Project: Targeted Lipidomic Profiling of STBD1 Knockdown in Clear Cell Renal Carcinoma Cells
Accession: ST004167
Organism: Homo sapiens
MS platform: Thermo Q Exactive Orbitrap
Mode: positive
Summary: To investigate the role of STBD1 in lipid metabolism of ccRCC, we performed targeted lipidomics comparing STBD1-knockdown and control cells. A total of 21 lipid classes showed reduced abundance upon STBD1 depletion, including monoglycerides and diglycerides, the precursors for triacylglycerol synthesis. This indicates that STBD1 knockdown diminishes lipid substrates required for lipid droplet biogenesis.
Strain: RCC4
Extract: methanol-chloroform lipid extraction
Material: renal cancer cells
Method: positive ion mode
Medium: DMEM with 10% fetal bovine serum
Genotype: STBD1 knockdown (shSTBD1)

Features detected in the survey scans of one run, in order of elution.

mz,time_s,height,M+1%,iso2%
339.3449,545,9.3e4,-,-
849.6205,545,8.4e4,-,-
852.5255,545,6.3e4,-,-
284.2945,545,4.8e4,-,-
714.5877,546,2.2e5,-,-
681.5822,546,2.0e5,43,-
696.5771,546,1.1e5,-,-
791.2785,546,4.8e4,-,-
808.5445,546,4.7e4,-,-
764.5555,548,2.4e5,47,-
439.2131,548,1.3e5,-,-
300.1443,548,6.6e4,-,-
437.1936,548,5.4e4,-,-
740.5218,548,3.9e4,-,-
719.5130,548,3.8e4,-,-
285.2057,548,2.9e4,-,-
741.5895,550,1.9e5,-,-
570.5474,550,1.8e5,42,-
710.5609,550,1.7e5,-,-
756.5288,550,1.0e5,-,-
704.5228,551,4.2e5,48,-
719.6062,551,4.1e5,34,-
909.5446,551,2.9e5,53,-
438.3789,551,1.3e5,-,-
977.5323,551,1.1e5,-,-
282.2790,551,1.0e5,-,-
290.2686,551,8.9e4,-,-
844.6433,551,7.1e4,-,-
416.2147,551,7.0e4,-,-
428.3845,551,5.8e4,-,-
283.1901,551,4.8e4,-,-
311.2576,551,3.6e4,-,-
583.5086,553,3.1e5,36,-
703.5746,553,2.3e5,-,-
484.2823,553,2.0e5,-,-
1449.0521,553,1.9e5,-,-
1589.1003,553,1.9e5,89,42
502.2926,553,1.7e5,-,-
762.4817,553,1.5e5,32,-
364.2607,553,1.5e5,-,-
